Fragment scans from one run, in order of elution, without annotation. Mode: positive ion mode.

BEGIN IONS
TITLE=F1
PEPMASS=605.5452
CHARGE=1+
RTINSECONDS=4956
135.0763 70
247.1618 159
249.3060 108
265.1973 999
266.2614 126
267.1944 385
321.2736 203
341.2707 137
531.5376 165
549.5334 69
END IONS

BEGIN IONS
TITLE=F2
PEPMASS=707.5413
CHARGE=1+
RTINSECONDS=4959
184.0847 999
185.1282 260
580.1685 47
581.4991 105
582.4269 76
595.4275 58
606.2195 118
620.7618 54
656.3654 53
689.5804 102
END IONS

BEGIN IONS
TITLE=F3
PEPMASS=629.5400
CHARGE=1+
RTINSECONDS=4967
163.0610 42
267.3257 56
271.2665 117
341.2639 999
342.3027 280
343.3197 169
345.2350 195
555.5896 54
612.5477 49
END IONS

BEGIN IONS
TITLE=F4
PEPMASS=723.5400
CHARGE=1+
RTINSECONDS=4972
249.2451 110
328.1904 89
364.3103 232
365.4167 108
597.5620 106
599.5621 999
608.6065 112
663.6168 102
664.5768 319
706.6248 419
END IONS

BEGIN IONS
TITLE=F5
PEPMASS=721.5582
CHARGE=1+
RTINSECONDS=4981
184.0793 471
469.5042 108
580.8762 123
592.5315 119
595.4252 999
596.5728 200
597.6252 177
606.3822 669
661.3892 606
704.3203 620
END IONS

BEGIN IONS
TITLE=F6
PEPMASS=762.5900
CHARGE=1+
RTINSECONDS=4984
183.9925 999
185.0486 262
186.1974 159
378.4610 58
577.5844 297
621.4916 64
719.6577 77
744.7884 43
745.6372 44
END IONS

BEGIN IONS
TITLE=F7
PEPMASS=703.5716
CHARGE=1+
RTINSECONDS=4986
184.0021 999
364.3202 131
365.2634 111
685.7462 133
695.5349 70
END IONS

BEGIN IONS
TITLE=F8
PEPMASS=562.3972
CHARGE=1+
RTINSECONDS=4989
234.1106 206
279.2848 234
325.2516 292
380.3412 182
456.0313 185
485.4427 182
517.1199 268
526.5793 529
544.4641 999
545.2927 476
END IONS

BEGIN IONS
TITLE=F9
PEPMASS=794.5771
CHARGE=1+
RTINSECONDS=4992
184.0603 326
495.5391 135
521.6075 285
523.6041 999
535.5433 131
537.5772 200
549.5695 280
653.5936 560
735.5978 245
777.7141 206
END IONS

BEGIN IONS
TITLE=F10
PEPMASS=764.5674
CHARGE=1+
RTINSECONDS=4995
184.0272 93
186.0949 79
271.1902 77
378.3298 233
387.4076 79
465.3654 78
493.4819 225
521.4898 194
579.7012 91
623.5231 999
END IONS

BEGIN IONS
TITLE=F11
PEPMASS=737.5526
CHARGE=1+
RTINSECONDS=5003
263.2292 999
455.3322 117
457.5020 172
475.4240 206
601.6218 263
613.5578 132
617.3391 130
663.5313 609
678.7683 120
719.6552 335
END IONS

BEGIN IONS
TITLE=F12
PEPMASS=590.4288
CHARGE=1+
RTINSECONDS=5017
530.6437 47
531.4305 48
572.4697 99
573.5015 999
END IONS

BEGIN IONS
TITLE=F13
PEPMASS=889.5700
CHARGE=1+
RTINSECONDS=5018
283.0006 589
285.0336 215
505.2536 374
590.7018 245
629.6371 999
758.6398 546
772.5900 184
804.5688 313
871.5103 443
872.7231 380
END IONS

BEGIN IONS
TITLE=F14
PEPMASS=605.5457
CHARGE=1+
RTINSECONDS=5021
135.0729 70
165.1870 65
247.1998 154
249.2294 76
265.2077 999
266.2081 70
267.1992 303
321.1985 281
341.2826 86
531.5872 125
END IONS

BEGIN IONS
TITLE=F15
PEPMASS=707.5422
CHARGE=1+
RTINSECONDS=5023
184.0049 999
184.9809 211
377.0622 73
553.5793 98
582.4219 64
592.4463 377
593.1904 81
610.7153 75
651.4435 153
689.5580 130
END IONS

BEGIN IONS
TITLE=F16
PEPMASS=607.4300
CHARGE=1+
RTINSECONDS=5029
265.2114 117
266.2959 106
267.2976 58
495.3350 85
532.6614 40
551.3436 999
552.1144 50
589.5015 84
598.3485 60
END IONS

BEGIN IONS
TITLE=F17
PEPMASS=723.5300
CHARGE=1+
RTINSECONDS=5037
328.2144 98
597.4307 101
599.4880 999
608.5453 87
625.4463 122
663.6475 89
664.6116 197
681.3526 100
705.6124 140
706.5086 197
END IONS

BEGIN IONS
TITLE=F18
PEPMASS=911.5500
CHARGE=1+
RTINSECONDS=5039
282.9925 390
629.6833 151
649.5567 85
650.6253 90
651.5854 999
669.6087 46
END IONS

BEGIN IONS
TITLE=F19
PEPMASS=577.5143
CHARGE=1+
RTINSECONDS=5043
135.1174 39
221.2009 31
239.2115 166
247.2783 59
265.1851 309
321.2832 123
503.5956 73
559.4045 31
569.1705 37
577.5203 999
END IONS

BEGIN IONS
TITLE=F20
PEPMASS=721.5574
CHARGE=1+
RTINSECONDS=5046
184.0958 497
185.0473 75
469.1844 123
595.4484 999
597.6490 192
606.3644 558
623.6124 61
661.5775 331
703.6584 170
704.5490 319
END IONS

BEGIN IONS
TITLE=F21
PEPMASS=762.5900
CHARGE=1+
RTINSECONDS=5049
184.0201 999
185.0406 165
186.0455 114
378.2078 64
476.3032 70
577.6370 185
621.4664 93
744.4963 78
END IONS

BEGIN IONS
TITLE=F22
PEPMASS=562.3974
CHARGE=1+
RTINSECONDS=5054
256.3059 88
280.3135 141
352.2601 113
405.3301 145
450.3002 92
485.3566 90
521.3112 100
527.0482 83
544.8018 999
545.7377 279
END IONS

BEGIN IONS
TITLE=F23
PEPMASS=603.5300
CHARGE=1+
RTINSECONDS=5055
247.2661 87
265.1962 596
319.3001 61
321.3034 139
339.3717 63
341.3344 246
529.5700 124
585.5873 74
586.4578 55
603.5213 999
END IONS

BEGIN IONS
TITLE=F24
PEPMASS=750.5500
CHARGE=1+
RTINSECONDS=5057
359.3290 62
361.3441 174
364.2263 999
365.3354 96
387.2355 465
390.2424 744
392.3497 398
609.5797 90
626.5966 124
732.6472 528
END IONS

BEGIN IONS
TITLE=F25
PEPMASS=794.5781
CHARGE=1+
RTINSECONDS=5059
184.0546 532
495.5021 267
521.4479 369
523.5627 973
535.5218 245
537.5848 207
549.5507 468
653.6474 999
735.5688 320
777.5819 186
END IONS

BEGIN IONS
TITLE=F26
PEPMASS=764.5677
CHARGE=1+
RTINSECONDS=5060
185.9644 116
378.2053 157
493.4383 369
521.5968 179
578.4789 141
579.5888 221
623.5894 999
703.4996 127
746.2523 167
746.8584 231
END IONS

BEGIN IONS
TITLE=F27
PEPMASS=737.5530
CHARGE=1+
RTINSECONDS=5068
184.0890 95
185.0755 96
263.3107 999
475.3885 151
583.6082 74
601.5081 171
613.6662 149
663.5558 524
719.5997 324
720.6183 93
END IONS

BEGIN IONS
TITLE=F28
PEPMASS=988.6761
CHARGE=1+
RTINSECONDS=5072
603.6191 530
628.2733 282
629.6105 242
687.7670 225
689.6541 999
852.6844 263
857.6819 255
903.5641 876
970.8257 385
972.2965 525
END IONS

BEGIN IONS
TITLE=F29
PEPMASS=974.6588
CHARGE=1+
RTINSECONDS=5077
284.9197 246
627.5247 569
655.6349 210
821.6995 208
838.5181 584
843.5154 999
856.6493 200
858.0001 372
887.8999 220
957.1373 289
END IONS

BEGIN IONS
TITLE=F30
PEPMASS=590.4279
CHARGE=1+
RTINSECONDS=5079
447.2801 51
572.5950 94
573.4298 999
END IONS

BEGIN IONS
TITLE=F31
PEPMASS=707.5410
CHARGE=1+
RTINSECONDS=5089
183.9824 999
185.1046 187
186.0547 68
546.2708 66
561.5525 73
581.3024 216
592.5397 96
602.5485 79
689.4443 106
690.4047 76
END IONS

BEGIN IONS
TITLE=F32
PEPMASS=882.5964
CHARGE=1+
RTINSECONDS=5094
282.9872 569
286.9423 486
580.6984 559
581.5184 449
599.5643 987
609.6010 521
621.6789 668
622.6455 994
623.5376 789
625.5704 999
END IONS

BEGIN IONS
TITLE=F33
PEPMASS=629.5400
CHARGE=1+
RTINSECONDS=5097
267.2804 47
271.2059 89
289.1703 69
341.2736 999
342.2824 399
343.2728 243
345.2826 235
END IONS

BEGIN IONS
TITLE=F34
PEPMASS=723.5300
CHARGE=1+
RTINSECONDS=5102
249.3035 106
364.1395 160
597.5547 128
599.5559 999
600.6066 126
625.5550 159
636.4782 86
664.4988 162
705.7027 76
706.4286 267
END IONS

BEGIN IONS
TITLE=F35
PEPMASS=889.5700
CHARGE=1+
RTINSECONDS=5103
282.9965 561
589.6404 237
607.7875 129
628.6543 157
629.6012 999
758.5919 652
772.5483 187
804.5768 367
871.6440 305
872.8894 119
END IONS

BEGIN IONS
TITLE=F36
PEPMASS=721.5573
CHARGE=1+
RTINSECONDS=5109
184.0561 546
184.9732 90
595.3817 999
596.5402 120
597.5436 266
606.3926 863
623.6446 101
661.4647 414
703.6154 144
704.4830 621
END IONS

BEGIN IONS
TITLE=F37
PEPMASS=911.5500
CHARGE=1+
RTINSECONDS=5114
282.9385 224
629.5853 146
649.6254 61
650.5468 83
651.5526 999
669.5383 75
END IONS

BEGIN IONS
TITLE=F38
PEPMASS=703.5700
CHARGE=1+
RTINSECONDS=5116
183.9892 999
364.3435 121
365.2607 91
605.5020 103
685.6133 207
695.1396 46
END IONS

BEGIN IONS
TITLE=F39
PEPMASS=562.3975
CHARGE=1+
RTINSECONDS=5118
203.0863 152
265.2992 122
311.3253 102
359.3466 126
475.5092 96
490.2684 96
532.8633 105
535.2394 112
544.5742 999
545.5177 492
END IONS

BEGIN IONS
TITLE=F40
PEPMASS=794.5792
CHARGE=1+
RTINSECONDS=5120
184.0224 425
495.5480 230
521.5560 407
523.5490 999
535.6114 218
549.5148 543
577.6852 166
653.6738 927
735.6255 223
777.5170 338
END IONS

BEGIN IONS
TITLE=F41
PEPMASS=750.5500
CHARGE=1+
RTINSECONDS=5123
359.3777 110
361.3259 131
364.2256 999
365.1714 85
387.1714 512
390.2695 905
392.2688 439
609.5301 149
707.5714 127
732.6700 470
END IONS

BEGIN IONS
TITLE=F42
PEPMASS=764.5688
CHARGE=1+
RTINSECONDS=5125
184.0078 403
378.1279 232
493.4026 539
519.6298 412
521.4810 392
577.7542 225
579.5367 400
623.5994 999
705.5475 277
746.7645 431
END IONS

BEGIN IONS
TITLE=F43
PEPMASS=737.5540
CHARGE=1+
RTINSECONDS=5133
184.1016 198
263.2187 999
441.2867 115
475.4232 336
601.8012 102
611.4908 128
664.7468 120
679.5366 123
720.5093 181
728.6832 164
END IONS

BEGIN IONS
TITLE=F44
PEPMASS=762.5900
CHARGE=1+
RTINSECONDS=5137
184.0226 999
185.0414 208
186.0766 120
506.2427 55
577.6395 265
726.4482 45
END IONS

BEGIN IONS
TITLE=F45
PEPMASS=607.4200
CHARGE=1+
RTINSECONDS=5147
265.2847 106
266.2520 69
267.2125 141
495.3747 111
551.3199 999
598.3998 69
599.2115 53
END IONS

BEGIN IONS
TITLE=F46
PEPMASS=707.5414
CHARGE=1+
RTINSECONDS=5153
184.0205 999
185.0305 331
479.3205 68
580.2570 140
581.4366 197
583.4617 55
592.4597 117
665.6581 80
689.4111 133
690.4570 59
END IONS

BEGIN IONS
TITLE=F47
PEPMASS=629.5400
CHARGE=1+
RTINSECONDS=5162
203.2267 60
267.2820 62
271.2950 67
289.2098 94
341.2811 999
342.2900 406
343.3139 271
345.2669 268
346.4042 45
612.9285 48
END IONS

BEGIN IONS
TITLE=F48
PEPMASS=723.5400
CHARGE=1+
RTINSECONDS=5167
364.2759 231
365.2977 123
597.4349 77
599.5749 999
600.8719 75
607.5762 64
625.5245 61
664.5367 182
680.4664 67
706.6284 188
END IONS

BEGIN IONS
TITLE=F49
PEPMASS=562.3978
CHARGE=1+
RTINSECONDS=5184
296.3328 192
308.3432 238
397.0814 256
439.4372 213
464.2185 211
478.3220 229
506.2625 366
517.0842 262
544.3857 800
545.3704 999
END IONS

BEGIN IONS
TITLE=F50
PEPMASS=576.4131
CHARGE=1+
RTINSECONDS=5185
159.0618 155
237.1848 158
238.2777 152
284.2808 193
320.3444 245
390.3319 174
516.8641 246
535.1350 211
558.7546 999
559.5440 759
END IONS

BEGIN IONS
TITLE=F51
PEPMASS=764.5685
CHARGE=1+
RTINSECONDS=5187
184.0331 341
404.2836 303
465.5500 272
493.4051 620
579.6689 340
623.6007 999
721.4257 319
729.9376 279
746.7179 408
756.7076 285
END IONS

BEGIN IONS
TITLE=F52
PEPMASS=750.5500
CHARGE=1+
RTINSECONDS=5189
361.3112 296
364.3340 999
365.4100 90
387.3365 475
390.3218 829
392.3099 298
609.6066 169
626.4056 137
732.7061 397
733.8110 154
END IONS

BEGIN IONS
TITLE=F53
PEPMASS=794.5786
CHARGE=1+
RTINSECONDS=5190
184.0939 229
509.6067 120
521.6093 325
523.3972 999
535.5170 176
537.4260 203
549.5632 335
653.5483 725
735.5251 256
777.3726 253
END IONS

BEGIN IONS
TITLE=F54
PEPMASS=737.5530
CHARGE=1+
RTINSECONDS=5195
263.3075 999
475.3119 130
591.5827 186
592.4370 141
601.5975 344
663.5743 416
673.2798 174
677.5342 152
719.3259 347
720.4071 172
END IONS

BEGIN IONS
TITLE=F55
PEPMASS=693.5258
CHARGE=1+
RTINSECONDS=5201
184.0939 999
233.1017 386
240.2116 344
483.5027 327
547.7131 552
561.0186 331
607.3420 349
636.5293 354
675.8503 848
683.1311 319
END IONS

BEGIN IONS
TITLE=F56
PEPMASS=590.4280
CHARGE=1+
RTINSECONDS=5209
572.4145 121
573.4280 999
END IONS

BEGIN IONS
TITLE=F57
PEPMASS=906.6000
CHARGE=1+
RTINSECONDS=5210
287.0283 204
579.5682 346
604.5663 196
605.6518 908
606.7209 255
607.6844 722
624.5219 235
646.5399 279
791.6577 199
821.6760 999
END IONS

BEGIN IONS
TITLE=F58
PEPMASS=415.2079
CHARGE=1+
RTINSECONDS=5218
119.0520 999
126.9984 50
132.9600 66
277.1085 115
279.0927 48
295.0932 286
397.2063 54
END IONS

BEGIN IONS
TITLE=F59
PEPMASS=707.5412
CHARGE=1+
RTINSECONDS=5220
184.0269 999
185.0915 933
311.1350 121
572.2718 130
577.2443 139
581.3872 264
605.5081 156
609.5975 134
624.4410 187
689.6974 144
END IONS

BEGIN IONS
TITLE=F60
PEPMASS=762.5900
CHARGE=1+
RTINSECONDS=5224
184.0203 999
184.9561 202
186.0232 118
378.3323 44
505.3497 48
577.6644 425
621.7175 55
719.4911 57
744.6998 73
END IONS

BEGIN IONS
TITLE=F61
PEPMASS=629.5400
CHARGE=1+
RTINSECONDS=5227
163.1357 42
271.1856 83
289.2517 56
341.2986 999
342.3103 402
343.3686 220
345.2417 228
612.5294 48
END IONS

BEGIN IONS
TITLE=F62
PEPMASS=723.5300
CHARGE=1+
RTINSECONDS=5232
360.2850 80
364.3173 80
365.3416 75
597.4587 85
599.5081 999
608.3450 70
625.4944 138
664.5674 172
705.3732 119
706.5386 179
END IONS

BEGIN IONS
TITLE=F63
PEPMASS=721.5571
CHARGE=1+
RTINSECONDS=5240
183.9982 277
469.2115 167
590.7216 79
595.4277 999
597.6174 99
606.4601 390
661.5513 172
703.6654 246
704.4961 239
705.3527 106
END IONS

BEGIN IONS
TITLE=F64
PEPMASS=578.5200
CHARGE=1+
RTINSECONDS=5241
165.2036 175
239.1811 579
240.2397 461
265.1989 971
266.2557 999
321.2839 303
322.3263 331
560.6601 201
561.4759 385
569.9457 288
END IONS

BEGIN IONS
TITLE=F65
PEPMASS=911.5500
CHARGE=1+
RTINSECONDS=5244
283.0298 218
627.5223 44
629.6323 137
650.6408 93
651.5402 999
END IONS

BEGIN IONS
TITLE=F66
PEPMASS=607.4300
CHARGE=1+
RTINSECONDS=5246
265.2368 202
266.2597 125
267.2879 103
268.2780 50
322.2189 45
323.3184 43
532.5622 59
551.3172 999
589.7504 45
598.7621 40
END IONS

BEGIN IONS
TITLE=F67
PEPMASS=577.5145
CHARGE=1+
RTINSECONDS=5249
151.1142 46
237.1823 35
239.2338 183
247.2391 87
265.2081 356
313.2454 29
321.2322 99
341.3745 31
503.5713 48
577.5112 999
END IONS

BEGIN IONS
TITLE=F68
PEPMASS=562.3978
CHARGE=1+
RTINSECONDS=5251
394.4311 125
416.2232 168
459.4490 130
475.1944 154
502.1512 153
502.9874 188
532.5607 172
540.0700 174
544.4935 999
545.5355 500
END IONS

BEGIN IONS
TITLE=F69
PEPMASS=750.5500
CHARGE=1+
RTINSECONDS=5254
361.3593 162
364.2393 999
365.3673 91
387.2346 590
390.3410 807
392.3008 332
609.6261 53
626.6039 61
707.4830 100
732.6474 592
END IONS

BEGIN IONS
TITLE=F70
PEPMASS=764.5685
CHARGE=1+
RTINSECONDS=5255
340.6509 151
378.2214 359
496.1748 139
537.4199 195
579.5107 301
623.5538 999
627.7113 169
663.4482 158
746.4670 523
747.5035 193
END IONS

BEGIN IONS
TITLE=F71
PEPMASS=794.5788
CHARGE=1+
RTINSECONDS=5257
183.9932 520
495.3483 210
521.5320 457
523.5555 999
535.5944 196
549.5073 652
551.5133 197
653.5777 927
735.6190 665
777.7516 314
END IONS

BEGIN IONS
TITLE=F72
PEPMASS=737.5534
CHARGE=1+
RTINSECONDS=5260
263.2817 999
301.3129 225
601.4681 158
602.2794 298
613.6270 312
643.1969 188
663.4914 458
695.5500 368
719.4780 147
720.5690 272
END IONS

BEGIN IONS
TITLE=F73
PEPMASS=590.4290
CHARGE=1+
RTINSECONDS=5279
530.6907 44
572.2845 105
573.3841 999
END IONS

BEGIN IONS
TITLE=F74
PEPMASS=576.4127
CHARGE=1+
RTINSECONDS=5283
195.1886 259
238.1105 358
239.2328 999
314.2714 324
320.3262 276
435.4974 299
475.3757 392
520.4973 343
558.6448 685
559.4527 820
END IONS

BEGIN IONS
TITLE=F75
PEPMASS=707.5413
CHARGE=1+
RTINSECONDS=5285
184.0194 999
185.1069 205
392.4638 92
566.4078 120
581.4160 214
583.7581 110
592.4027 127
647.5953 93
689.6227 190
698.7864 101
END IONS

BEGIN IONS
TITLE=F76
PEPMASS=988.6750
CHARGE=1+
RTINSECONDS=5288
603.6583 190
628.5682 314
677.6936 208
687.6860 265
689.6955 419
748.7601 190
857.5782 205
903.6334 999
970.6022 334
971.7410 164
END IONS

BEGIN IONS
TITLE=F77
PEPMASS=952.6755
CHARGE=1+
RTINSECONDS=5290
605.6674 462
607.9048 537
633.7668 228
651.6486 325
653.7172 454
692.5204 239
834.5789 430
835.5007 273
867.6202 999
935.8408 540
END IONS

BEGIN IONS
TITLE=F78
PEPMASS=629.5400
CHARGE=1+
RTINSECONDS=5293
267.2734 52
271.2712 62
289.3392 58
341.2745 999
342.2920 420
343.3031 227
345.2677 237
346.3552 58
END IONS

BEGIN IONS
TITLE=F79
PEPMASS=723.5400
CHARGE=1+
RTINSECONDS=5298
249.1553 165
364.3488 285
577.5955 139
599.6570 999
608.4084 144
625.5828 137
663.2710 145
664.5052 370
705.7005 179
706.5382 295
END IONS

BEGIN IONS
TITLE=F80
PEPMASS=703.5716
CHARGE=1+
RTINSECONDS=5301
184.0057 999
364.3391 135
365.2631 59
685.6125 126
695.1501 41
END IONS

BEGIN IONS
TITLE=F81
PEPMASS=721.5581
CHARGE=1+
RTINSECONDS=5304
184.0031 422
185.0993 238
469.2583 162
595.3280 852
597.5419 232
606.3804 999
661.4812 367
703.5030 168
704.4201 243
721.5494 445
END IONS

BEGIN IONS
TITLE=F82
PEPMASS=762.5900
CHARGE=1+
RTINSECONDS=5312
184.0557 999
185.0213 195
186.0403 56
577.5839 331
621.5510 92
745.5472 69
END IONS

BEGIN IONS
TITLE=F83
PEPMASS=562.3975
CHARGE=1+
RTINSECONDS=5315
183.0853 392
255.2730 400
267.3135 379
436.8087 597
438.9324 375
475.1293 938
489.5465 546
506.2130 358
544.3432 999
545.4405 751
END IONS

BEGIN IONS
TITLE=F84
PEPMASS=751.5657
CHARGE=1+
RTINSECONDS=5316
361.2836 319
364.3136 999
365.3787 618
390.3549 732
391.2493 332
392.4033 281
487.3814 395
610.7558 233
627.6310 304
733.6315 512
END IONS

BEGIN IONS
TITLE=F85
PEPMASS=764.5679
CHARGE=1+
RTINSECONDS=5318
378.3865 503
493.5037 543
507.5949 378
521.5372 466
579.6898 344
623.5841 999
703.6409 223
705.6769 456
746.7396 191
747.7574 248
END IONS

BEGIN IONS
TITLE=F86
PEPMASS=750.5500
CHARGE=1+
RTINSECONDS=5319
361.2949 165
364.2061 999
365.2574 79
387.2612 745
390.2927 626
392.3830 271
609.5618 182
707.6028 208
732.5264 350
733.5647 127
END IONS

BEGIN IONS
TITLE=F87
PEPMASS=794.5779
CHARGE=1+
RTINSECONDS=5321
184.0337 584
495.5609 229
521.4917 639
523.5104 923
537.5869 203
549.4988 457
577.7153 221
653.6094 999
735.6707 368
777.6873 288
END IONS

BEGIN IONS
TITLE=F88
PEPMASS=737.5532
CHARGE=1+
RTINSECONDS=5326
263.2784 999
283.2606 88
399.3008 172
499.4296 94
591.6828 198
601.6274 214
608.5645 93
613.6383 94
663.5825 366
719.8263 226
END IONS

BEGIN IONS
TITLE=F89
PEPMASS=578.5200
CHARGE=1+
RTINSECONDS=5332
165.1602 47
237.2101 29
239.0724 103
240.2280 87
265.2263 181
266.2015 144
504.5489 47
560.3742 32
561.4327 77
578.5212 999
END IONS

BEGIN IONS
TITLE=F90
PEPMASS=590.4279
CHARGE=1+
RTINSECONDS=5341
572.6571 115
573.4209 999
END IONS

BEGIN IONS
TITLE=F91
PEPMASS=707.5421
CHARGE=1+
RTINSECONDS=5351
183.9897 999
185.0229 175
436.3711 61
579.4030 62
592.5334 126
620.5353 70
647.4282 129
651.6049 55
689.7811 170
690.7307 121
END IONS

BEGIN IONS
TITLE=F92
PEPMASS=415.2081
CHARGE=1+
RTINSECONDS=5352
119.0437 999
127.0161 132
133.0800 44
259.1349 44
277.0950 76
295.0740 243
397.1343 43
END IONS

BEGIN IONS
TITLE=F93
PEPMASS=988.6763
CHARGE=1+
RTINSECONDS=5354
246.2656 185
620.7491 183
629.5370 332
656.6151 154
687.6493 351
689.7386 182
717.9000 167
871.6858 188
903.6285 999
972.0247 235
END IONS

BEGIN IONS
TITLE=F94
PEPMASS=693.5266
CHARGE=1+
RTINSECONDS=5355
173.1516 415
184.1095 790
409.2497 220
425.4106 307
437.4543 249
457.4514 223
520.7086 214
591.1960 220
675.3561 999
676.6511 296
END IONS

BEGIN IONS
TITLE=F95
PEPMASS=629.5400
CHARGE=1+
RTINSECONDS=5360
267.2962 68
271.2433 101
289.3467 42
341.2928 999
342.2982 405
343.3146 220
345.2792 230
612.6341 49
END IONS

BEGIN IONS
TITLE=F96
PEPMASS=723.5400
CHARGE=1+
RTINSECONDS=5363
249.2689 193
522.5320 73
596.5292 73
597.3859 81
599.5809 999
625.6450 135
664.5000 206
678.9542 70
705.6462 256
706.6659 451
END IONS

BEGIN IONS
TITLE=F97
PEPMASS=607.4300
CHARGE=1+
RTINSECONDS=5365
247.2480 48
248.2326 57
265.3282 175
266.3286 217
267.3014 121
495.3000 80
551.4016 999
589.6059 68
590.4613 52
598.6779 132
END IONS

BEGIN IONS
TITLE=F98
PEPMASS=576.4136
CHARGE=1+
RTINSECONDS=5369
237.2113 549
294.2294 885
319.3677 531
320.3568 541
339.9026 627
419.3412 532
540.4150 616
558.7407 852
559.5123 999
567.3597 728
END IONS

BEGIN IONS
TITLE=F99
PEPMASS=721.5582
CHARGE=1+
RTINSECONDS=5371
184.1252 367
501.0897 64
592.4726 46
595.3189 999
596.3877 113
597.6778 61
606.4497 590
661.4911 215
704.5854 192
END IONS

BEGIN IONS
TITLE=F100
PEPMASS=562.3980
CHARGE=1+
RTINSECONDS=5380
153.1282 167
227.2600 156
280.2542 184
337.2650 247
380.2712 279
431.3069 231
520.3968 213
544.3453 999
545.3518 542
546.1882 201
END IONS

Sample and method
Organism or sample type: Homo sapiens
Instrument: LTQ Orbitrap Velos
Study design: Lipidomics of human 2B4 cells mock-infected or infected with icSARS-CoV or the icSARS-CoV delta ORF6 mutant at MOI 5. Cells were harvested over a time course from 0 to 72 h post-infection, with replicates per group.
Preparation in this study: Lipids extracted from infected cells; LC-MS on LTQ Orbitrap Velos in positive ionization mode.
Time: 12 h post-infection
Dose: MOI 5
Strain: 2B4
Treatment: mock infection
Method: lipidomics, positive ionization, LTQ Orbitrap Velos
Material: cells
Dataset: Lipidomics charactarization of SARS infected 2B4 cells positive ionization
